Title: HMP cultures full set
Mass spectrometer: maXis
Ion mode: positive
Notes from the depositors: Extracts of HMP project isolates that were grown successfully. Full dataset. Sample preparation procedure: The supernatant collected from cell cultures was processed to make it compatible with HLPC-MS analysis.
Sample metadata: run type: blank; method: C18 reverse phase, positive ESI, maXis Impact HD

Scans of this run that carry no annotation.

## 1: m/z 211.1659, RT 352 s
TOP (60-100%):
211.1655
MID (5-25%):
185.1795, 183.1674, 154.0893, 138.1414, 135.0703, 99.0828, 98.0709, 86.1045, 85.0449
LOW (0-5%):
194.1390, 188.9443, 170.9375, 155.1725, 154.9080, 154.1851, 145.1151, 139.0723, 137.0845, 113.0804

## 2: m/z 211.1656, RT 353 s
TOP (60-100%):
211.1655
MID (5-25%):
183.1655, 154.0899, 98.0697, 86.1045
LOW (0-5%):
195.1410, 184.1693, 162.0459, 155.1761, 155.1617, 138.1455, 113.0836, 111.0188, 87.1072

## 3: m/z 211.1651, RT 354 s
TOP (60-100%):
211.1655
MID (5-25%):
183.1612, 98.0722, 86.1037
LOW (0-5%):
202.1017, 194.8858, 185.1819, 184.1791, 166.1125, 155.0942, 154.0874, 138.1383, 129.9476, 114.1016, 87.1111

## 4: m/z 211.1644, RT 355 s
TOP (60-100%):
211.1644
HIGH (25-60%):
86.1065
MID (5-25%):
155.0962, 140.1561, 138.1408, 127.0902, 98.0689, 85.1098
LOW (0-5%):
185.1312, 171.0195, 155.1630, 154.0726, 153.0845

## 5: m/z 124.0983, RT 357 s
TOP (60-100%):
124.0969
HIGH (25-60%):
84.9698
MID (5-25%):
110.0451, 109.9530, 106.0845, 84.0529

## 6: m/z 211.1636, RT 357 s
TOP (60-100%):
211.1620
MID (5-25%):
183.1631, 86.1031
LOW (0-5%):
196.1392, 189.0968, 185.1528, 177.0221, 171.9156, 167.1682, 155.1637, 138.1429, 114.1016, 114.0894, 111.0899, 110.0711, 98.0706, 84.9701, 84.0895

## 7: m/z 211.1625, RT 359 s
TOP (60-100%):
211.1623
MID (5-25%):
183.1633, 138.1402, 86.1056
LOW (0-5%):
194.1320, 193.1006, 189.1209, 185.1807, 155.1643, 154.0864, 151.1107, 138.0572, 128.0157, 127.0939, 126.0766, 116.9757, 114.1000, 98.0675, 88.1099, 85.0818

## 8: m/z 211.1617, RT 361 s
TOP (60-100%):
211.1627
MID (5-25%):
209.1460, 184.1684, 183.1572, 154.0805, 138.1376, 137.0838, 124.0751, 114.0992, 98.1134, 98.0682, 86.1052
LOW (0-5%):
155.1667, 82.0715

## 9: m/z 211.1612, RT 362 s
TOP (60-100%):
211.1600
MID (5-25%):
183.1652, 98.0669, 86.1034
LOW (0-5%):
167.0684, 166.1315, 166.0741, 159.1119, 157.1235, 155.1677, 154.0847, 153.0928, 151.0395, 149.0229, 140.1535, 138.1402, 114.0992, 110.0877, 101.0083, 84.9639, 81.0414

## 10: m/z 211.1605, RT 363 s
TOP (60-100%):
211.1604
MID (5-25%):
98.0681, 86.1025
LOW (0-5%):
194.1346, 185.1765, 184.1657, 183.1585, 183.1390, 175.9119, 167.1323, 167.0828, 166.1270, 155.1645, 154.0783, 114.0996, 113.0733, 86.0873

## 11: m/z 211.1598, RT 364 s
TOP (60-100%):
211.1609
MID (5-25%):
183.1613, 166.1380, 98.0658, 86.1027
LOW (0-5%):
172.1201, 155.1626, 154.0810, 153.1708, 153.0695, 150.9649, 146.1085, 126.1004, 125.0772, 110.0671, 87.1065

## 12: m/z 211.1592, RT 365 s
TOP (60-100%):
211.1580
MID (5-25%):
86.1024
LOW (0-5%):
196.9187, 192.0583, 184.9691, 183.1718, 167.1647, 152.0454, 140.1584, 138.9904, 127.0933, 125.9915, 114.0923, 98.0655

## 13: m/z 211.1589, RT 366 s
TOP (60-100%):
211.1577
MID (5-25%):
183.1608, 98.0678, 86.1029
LOW (0-5%):
184.1673, 184.1111, 183.1363, 169.1066, 168.1203, 155.0888, 138.1409, 127.0981, 114.0927

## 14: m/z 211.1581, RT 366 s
TOP (60-100%):
211.1577
MID (5-25%):
86.1021
LOW (0-5%):
200.8794, 185.1653, 183.1556, 168.1702, 154.0876, 138.1443, 123.1243, 114.0973, 114.0517, 98.0682, 87.1098, 83.0831

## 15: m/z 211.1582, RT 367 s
TOP (60-100%):
211.1584
MID (5-25%):
183.1564, 98.0662, 86.1013
LOW (0-5%):
209.1399, 186.9322, 184.1652, 170.2072, 157.0270, 155.1600, 154.0780, 148.9731, 140.1562, 139.1387, 138.1362, 136.0868, 127.0945, 114.1008, 111.0885, 111.0608, 99.0660

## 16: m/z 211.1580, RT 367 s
TOP (60-100%):
211.1580
MID (5-25%):
183.1617, 154.0825, 138.1400, 114.0993, 86.1023
LOW (0-5%):
195.1127, 194.2131, 192.1252, 184.1622, 183.1236, 166.1298, 155.1163, 142.9753, 139.1331, 129.9442, 101.0066, 87.1071, 85.0467

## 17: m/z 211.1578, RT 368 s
TOP (60-100%):
211.1580
MID (5-25%):
184.1646, 154.0821, 98.0666, 86.1016
LOW (0-5%):
195.1230, 183.1582, 155.1623, 139.1325, 131.0122, 115.0309, 114.0979, 113.0774

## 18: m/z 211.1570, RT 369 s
TOP (60-100%):
211.1555
MID (5-25%):
198.1370, 183.1578, 154.0856, 98.0650, 86.1003
LOW (0-5%):
195.0869, 173.1641, 171.9678, 165.0882, 155.1673, 138.1288, 130.9430, 126.0556, 115.0970, 114.0893, 110.0687, 99.0729

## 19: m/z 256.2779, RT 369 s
TOP (60-100%):
256.2798
MID (5-25%):
241.0560, 233.1175, 220.8911, 195.1245, 177.1753, 172.9241, 125.9729, 120.0863, 88.0811
LOW (0-5%):
233.8961, 214.2587, 213.2583, 210.0789, 195.0822, 177.9246, 172.1902, 167.9935, 159.0164, 144.1505, 140.0090, 115.9706, 109.1081, 102.0950

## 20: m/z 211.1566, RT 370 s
TOP (60-100%):
211.1592
HIGH (25-60%):
98.0657
MID (5-25%):
185.1740, 183.1613, 177.1089, 162.9905, 154.0843, 153.0748, 139.1307, 138.1375, 126.1124, 86.1019
LOW (0-5%):
182.9853

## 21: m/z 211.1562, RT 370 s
TOP (60-100%):
211.1560
MID (5-25%):
98.0670, 86.1010
LOW (0-5%):
206.9904, 194.1288, 193.0117, 185.1739, 184.1555, 183.1891, 183.1589, 179.0070, 168.0823, 167.1735, 158.0002, 156.0847, 137.0804, 125.1094, 114.1121, 114.0970, 99.0702, 97.9956, 84.9640

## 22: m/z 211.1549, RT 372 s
TOP (60-100%):
211.1549
MID (5-25%):
183.1571, 154.0795, 98.0643, 86.1018
LOW (0-5%):
198.1441, 174.9776, 170.2061, 168.1231, 166.9623, 155.1513, 152.9548, 138.1296, 127.0900, 126.0569, 95.0676, 86.0656

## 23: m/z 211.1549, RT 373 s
TOP (60-100%):
211.1542
MID (5-25%):
154.0807, 98.0620, 86.1001
LOW (0-5%):
201.9626, 194.1287, 184.1630, 183.1551, 165.1107, 159.0101, 155.1476, 153.0602, 139.1293, 138.1344, 125.9922, 113.0364, 107.0874, 99.9748, 97.9111, 96.0516, 95.0639

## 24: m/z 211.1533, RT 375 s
TOP (60-100%):
211.1530
MID (5-25%):
183.1588, 98.0638, 86.1003
LOW (0-5%):
184.1628, 181.0525, 166.1368, 166.1141, 156.1673, 155.1589, 138.1336, 138.0900, 126.0795, 114.0966

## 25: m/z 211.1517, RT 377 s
TOP (60-100%):
211.1521
MID (5-25%):
86.0995
LOW (0-5%):
195.1223, 193.1246, 187.1297, 183.1519, 155.1629, 154.0756, 142.1280, 138.1298, 135.0999, 127.0920, 114.0741, 111.0436, 99.0604, 98.0635, 84.0844, 83.0891

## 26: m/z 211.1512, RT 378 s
TOP (60-100%):
211.1515
MID (5-25%):
183.1557, 114.0972, 98.0639, 86.0992
LOW (0-5%):
209.1332, 196.0826, 187.1269, 185.1730, 185.1159, 166.1267, 163.1162, 155.1600, 154.0788, 153.0554, 145.0143, 138.1331, 133.0740, 127.0679, 125.0726, 114.0568, 109.0819

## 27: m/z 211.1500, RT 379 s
TOP (60-100%):
211.1519
MID (5-25%):
155.1590, 86.0995
LOW (0-5%):
198.9401, 195.0777, 185.1709, 183.1532, 170.1947, 154.0731, 153.0677, 151.0795, 150.1120, 138.1330, 136.0782, 113.1009, 111.1220, 98.0624, 86.0790

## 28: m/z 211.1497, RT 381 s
TOP (60-100%):
211.1489
MID (5-25%):
183.1481, 86.0984
LOW (0-5%):
137.1049, 136.9815, 112.0288, 98.0630, 98.0452, 87.0985

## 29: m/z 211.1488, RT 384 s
TOP (60-100%):
211.1503
MID (5-25%):
183.1477, 177.1633, 154.0748, 138.1199, 125.1030, 98.0619, 86.0954, 82.9469
LOW (0-5%):
166.1299

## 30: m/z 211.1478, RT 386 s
TOP (60-100%):
211.1496
MID (5-25%):
183.1506, 98.0619, 86.0974
LOW (0-5%):
166.1243, 155.0869, 142.0863, 138.1257, 114.0897, 97.0675, 96.0833

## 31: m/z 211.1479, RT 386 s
TOP (60-100%):
211.1464
MID (5-25%):
183.1515, 168.0786, 154.0766, 138.1349, 98.0617, 87.0669, 86.0980
LOW (0-5%):
186.0904, 171.1199, 155.0795, 137.9191, 137.0737, 130.9361, 122.9790, 115.0977, 112.0846, 82.9319

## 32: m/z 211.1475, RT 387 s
TOP (60-100%):
211.1473
MID (5-25%):
154.0756, 138.1306, 98.0618, 86.0978
LOW (0-5%):
204.0151, 183.1495, 168.1433, 159.0976, 155.1572, 155.0702, 110.0644, 95.0706, 85.0297

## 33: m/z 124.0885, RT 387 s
TOP (60-100%):
124.0881
MID (5-25%):
115.9572, 83.0603, 81.0729

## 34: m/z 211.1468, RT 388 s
TOP (60-100%):
211.1474
MID (5-25%):
183.1531, 138.1316, 114.0946, 98.0618, 86.0982
LOW (0-5%):
185.1746, 171.0968, 156.0753, 154.0713, 109.1007

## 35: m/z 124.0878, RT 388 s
TOP (60-100%):
124.0887
MID (5-25%):
112.9533, 105.0647, 83.0589

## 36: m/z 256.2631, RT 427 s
TOP (60-100%):
256.2656
MID (5-25%):
254.1450, 243.8924, 240.9472, 233.9014, 230.8747, 215.8996, 196.0747, 172.9187, 139.9863, 121.0974, 114.0536, 103.0733, 97.1003, 89.0603, 85.1018
LOW (0-5%):
240.1505, 198.1103, 158.9526

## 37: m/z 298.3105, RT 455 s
TOP (60-100%):
298.3133
MID (5-25%):
274.8838, 258.1430, 257.2473, 251.9128, 240.2370, 239.2336, 233.9043, 215.9922, 215.8871, 208.2048, 186.9553, 184.0739, 181.0549, 163.1491, 149.1325, 149.1183, 136.0688, 115.9605, 110.0703, 95.0869
LOW (0-5%):
283.2646, 219.8782, 186.0027, 167.1185, 124.0857, 117.9615

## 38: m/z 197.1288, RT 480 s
TOP (60-100%):
197.1250
MID (5-25%):
169.1307, 154.0731, 115.9234, 103.0522, 98.0611, 84.0797, 84.0313
LOW (0-5%):
173.9620, 120.0840

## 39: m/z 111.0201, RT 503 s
TOP (60-100%):
88.0033
HIGH (25-60%):
98.0071, 97.0102, 90.0056, 89.0008, 79.0006
MID (5-25%):
111.0205, 106.0155, 101.0135, 99.0054, 96.9884, 93.9925, 93.0010, 87.0025, 83.9973, 82.0621, 77.9975

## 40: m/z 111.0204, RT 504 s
TOP (60-100%):
97.0091, 88.0047
HIGH (25-60%):
78.9981
MID (5-25%):
106.9048, 106.0061, 100.0098, 98.9980, 98.0007, 97.9829, 94.0086, 93.0007, 89.0023, 84.9949, 83.9984, 81.0444, 79.9991
LOW (0-5%):
109.0176, 103.9525, 97.9275, 92.0053, 88.8768, 83.0591

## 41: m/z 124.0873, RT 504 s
TOP (60-100%):
124.0869
LOW (0-5%):
83.0597

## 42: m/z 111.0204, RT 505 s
TOP (60-100%):
97.0092, 88.0037
HIGH (25-60%):
100.0137, 89.0025, 79.0003
MID (5-25%):
98.0045, 94.0648, 93.0016, 85.9934, 83.0700, 79.9970

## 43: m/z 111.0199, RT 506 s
TOP (60-100%):
88.0044
HIGH (25-60%):
97.0122, 78.9982
MID (5-25%):
111.0182, 107.0114, 106.0118, 101.0096, 97.9983, 97.0974, 89.0008, 83.9962, 79.9966

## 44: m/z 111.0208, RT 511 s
TOP (60-100%):
88.0047
HIGH (25-60%):
97.0095, 78.9995
MID (5-25%):
101.0128, 98.9933, 96.9840, 91.9858, 89.0021, 84.9945
LOW (0-5%):
111.0194, 109.0708, 109.0226, 106.0154, 90.0031, 83.9974

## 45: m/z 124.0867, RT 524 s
TOP (60-100%):
124.0866
LOW (0-5%):
83.0600

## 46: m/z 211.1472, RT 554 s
TOP (60-100%):
211.1479
MID (5-25%):
86.0977
LOW (0-5%):
196.0902, 194.1342, 193.1480, 185.1653, 170.9941, 165.0757, 164.1558, 155.1592, 154.0709, 127.0853, 114.0945, 110.0608, 98.0591

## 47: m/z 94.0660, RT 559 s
TOP (60-100%):
94.0675
MID (5-25%):
91.0021

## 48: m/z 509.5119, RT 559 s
TOP (60-100%):
282.2828, 254.2516
HIGH (25-60%):
509.5121, 299.3112, 281.2985, 271.2785, 253.2670, 226.2227
MID (5-25%):
507.3584, 328.3422, 327.3429, 311.3249, 310.3148, 300.3193, 283.2863, 272.2777, 255.2546, 244.2505, 243.2513, 227.2301, 225.2345, 210.0755
LOW (0-5%):
394.2778, 299.3469, 251.1699, 154.0872, 133.1044, 113.0613

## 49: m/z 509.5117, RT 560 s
TOP (60-100%):
282.2839, 271.2779, 254.2517
HIGH (25-60%):
509.5110, 310.3156, 299.3087, 253.2689, 226.2201
MID (5-25%):
473.2915, 381.1924, 349.2649, 327.3412, 310.2723, 309.3362, 283.2875, 281.2979, 280.3093, 279.1910, 272.2859, 255.2722, 243.2463, 227.2164, 226.1098, 225.2298, 177.0894, 155.0971, 139.0765, 111.1203

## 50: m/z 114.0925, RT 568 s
TOP (60-100%):
114.0928
MID (5-25%):
102.0131, 99.0059, 90.0020, 86.0600, 74.9365
LOW (0-5%):
108.0063

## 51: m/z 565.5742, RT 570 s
TOP (60-100%):
310.3149, 282.2846
HIGH (25-60%):
565.5717, 327.3453, 299.3114
MID (5-25%):
311.3162, 309.3286, 300.3083, 283.2860, 281.3005
LOW (0-5%):
563.4175, 563.3151, 527.3013, 524.4152, 365.7405, 328.3581, 328.3248, 312.3408, 312.3061, 298.9597, 284.2913, 252.1396, 222.0645, 208.9119, 181.1162, 168.1832, 161.0623, 112.0882
